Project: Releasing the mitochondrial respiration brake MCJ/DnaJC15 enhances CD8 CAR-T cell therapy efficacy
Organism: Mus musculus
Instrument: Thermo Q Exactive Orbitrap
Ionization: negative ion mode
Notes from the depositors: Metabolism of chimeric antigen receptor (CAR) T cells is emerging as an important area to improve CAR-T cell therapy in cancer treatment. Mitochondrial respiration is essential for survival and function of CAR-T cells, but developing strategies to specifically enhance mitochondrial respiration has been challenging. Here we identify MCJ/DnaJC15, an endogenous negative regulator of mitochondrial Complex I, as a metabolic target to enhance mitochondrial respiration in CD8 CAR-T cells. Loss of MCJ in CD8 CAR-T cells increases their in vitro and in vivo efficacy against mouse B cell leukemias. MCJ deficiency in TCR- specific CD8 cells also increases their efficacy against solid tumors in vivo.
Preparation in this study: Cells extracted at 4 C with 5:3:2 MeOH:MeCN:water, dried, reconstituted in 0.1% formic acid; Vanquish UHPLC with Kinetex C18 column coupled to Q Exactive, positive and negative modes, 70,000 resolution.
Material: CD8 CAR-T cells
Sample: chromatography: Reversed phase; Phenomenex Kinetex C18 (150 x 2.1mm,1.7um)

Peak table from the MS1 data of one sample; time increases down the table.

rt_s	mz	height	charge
160	844.607	7.0e4	-
160	669.298	7.0e4	-
160	321.174	5.9e4	-
160	237.077	5.1e4	-
161	585.360	9.5e4	-
161	572.516	8.2e4	-
161	248.973	7.0e4	-
161	731.436	6.7e4	-
161	257.139	6.5e4	-
161	143.991	6.2e4	-
161	564.331	5.6e4	-
161	199.090	5.2e4	-
161	269.249	5.0e4	-
161	375.277	1.7e5	-
161	371.138	6.7e4	-
161	151.040	6.5e4	-
161	147.066	6.0e4	-
161	473.402	5.3e4	-
161	389.265	5.0e4	-
161	278.188	1.3e5	-
161	365.249	1.2e5	-
161	111.045	9.9e4	-
161	441.304	9.2e4	-
161	726.544	7.8e4	-
161	245.103	7.7e4	-
161	390.295	7.3e4	-
161	655.456	6.6e4	-
161	88.004	6.6e4	-
161	79.957	6.4e4	-
161	761.580	6.0e4	-
161	91.317	5.3e4	-
161	159.939	3.7e5	1
161	487.268	1.7e5	-
161	513.366	1.6e5	-
161	341.270	1.1e5	-
161	227.129	7.7e4	-
161	171.139	7.3e4	-
161	547.422	6.7e4	-
161	70.946	6.1e4	-
161	131.035	6.0e4	-
161	597.350	5.8e4	-
161	700.529	5.5e4	-
161	213.077	5.4e4	-
161	327.254	5.2e4	-
162	389.288	1.5e5	-
162	369.268	1.4e5	-
162	173.118	9.3e4	-
162	165.056	6.8e4	-
162	142.020	5.7e4	-
162	281.139	5.6e4	-
162	143.108	5.4e4	-
162	207.106	7.7e4	-
162	353.306	7.6e4	-
162	627.539	5.7e4	-
162	569.282	5.4e4	-
162	285.244	9.3e4	-
162	124.007	8.7e4	-
162	514.359	6.0e4	-
162	378.301	8.4e4	-
162	785.670	8.3e4	-
162	242.176	7.2e4	-
162	241.145	6.5e4	-
162	237.092	6.1e4	-
162	257.139	5.8e4	-
162	273.134	5.8e4	-
163	891.543	7.8e4	-
163	259.119	7.6e4	-
163	679.546	7.5e4	-
163	155.035	7.1e4	-
163	445.372	6.4e4	-
163	475.382	6.1e4	-
163	183.066	5.4e4	-
163	536.406	1.1e5	-
163	119.947	6.4e4	-
163	375.309	1.3e5	-
163	742.539	8.1e4	-
163	93.824	7.7e4	-
163	461.349	7.2e4	-
163	390.331	6.7e4	-
163	517.394	6.6e4	-
163	217.072	6.1e4	-
164	303.233	5.9e5	1
164	701.594	3.6e5	1
164	559.505	1.5e5	-
164	185.118	1.2e5	-
164	634.532	9.6e4	-
164	79.030	9.1e4	-
164	253.145	7.7e4	-
164	306.135	6.7e4	-
164	812.508	6.6e4	-
164	751.548	6.5e4	-
164	269.249	5.4e4	-
164	677.448	5.3e4	-
164	473.368	5.3e4	-
164	633.529	1.4e5	-
164	124.052	5.2e4	-
164	538.387	6.9e4	-
164	73.030	6.2e4	-
164	568.362	5.6e4	-
165	78.919	4.6e5	-
165	309.205	1.2e5	-
165	365.280	7.9e4	-
165	93.824	7.8e4	-
165	142.020	6.0e4	-
165	375.277	1.3e5	-
165	367.246	6.4e4	-
165	442.266	5.9e4	-
165	217.108	5.1e4	-
165	327.164	5.0e4	-
165	137.987	7.8e4	-
165	155.071	7.7e4	-
165	420.152	6.2e4	-
165	390.295	6.2e4	-
165	147.066	5.7e4	-
165	229.108	5.6e4	-
165	134.897	5.4e4	-
165	285.207	5.2e4	-
165	207.012	6.3e4	-
165	273.098	5.9e4	-
166	87.009	3.8e5	-
166	80.975	8.8e4	-
166	431.320	7.8e4	-
166	342.173	7.4e4	-
166	249.153	7.4e4	-
166	321.211	6.0e4	-
166	367.269	2.4e5	-
166	486.273	1.3e5	-
166	158.082	5.4e4	-
166	700.529	5.1e4	-
166	704.568	5.1e4	-
166	329.249	1.6e5	-
166	369.268	1.0e5	-
166	534.354	6.8e4	-
166	409.291	6.8e4	-
166	545.406	5.5e4	-
166	241.145	5.2e4	-
167	817.580	6.6e4	-
167	411.234	5.5e4	-
167	341.196	7.0e4	-
167	160.943	6.2e4	-
167	213.113	5.9e4	-
167	728.613	5.9e4	-
167	371.138	5.6e4	-
167	301.217	5.6e4	-
167	881.515	5.3e4	-
167	203.056	5.1e4	-
167	98.025	7.5e4	-
167	618.485	6.4e4	-
167	397.333	5.6e4	-
167	501.398	5.1e4	-
167	73.030	5.1e4	-
167	105.960	1.3e5	-
167	160.937	1.0e5	-
167	143.991	6.0e4	-
167	514.359	5.8e4	-
167	237.077	5.5e4	-
168	181.051	6.4e4	-
168	488.271	5.7e4	-
168	727.610	1.0e5	-
168	538.377	7.5e4	-
168	762.564	6.3e4	-
168	306.197	6.3e4	-
168	227.093	6.0e4	-
168	297.134	5.6e4	-
168	747.519	5.5e4	-
168	869.184	5.5e4	-
168	110.036	5.3e4	-
168	99.926	2.7e5	-
168	375.309	1.2e5	-
168	760.513	6.8e4	-
168	812.509	6.1e4	-
168	538.387	5.9e4	-
168	335.221	5.1e4	-
168	165.056	6.0e4	-
168	806.498	5.8e4	-
168	134.035	5.6e4	-
169	369.259	1.8e5	1
169	595.371	7.6e4	-
169	248.973	6.0e4	-
169	517.393	5.8e4	-
169	115.004	1.2e5	-
169	134.897	6.7e4	-
169	461.349	6.5e4	-
169	72.943	6.3e4	-
169	169.051	6.3e4	-
169	218.852	6.0e4	-
169	84.009	5.7e4	-
169	393.313	7.0e4	-
169	881.515	6.6e4	-
169	417.322	6.4e4	-
169	79.030	5.9e4	-
170	111.045	6.6e4	-
170	568.362	5.7e4	-
170	442.266	5.6e4	-
170	279.233	5.9e5	1
170	609.528	2.2e5	1
170	207.106	1.3e5	-
170	369.268	1.2e5	-
170	390.295	9.1e4	-
170	547.422	7.8e4	-
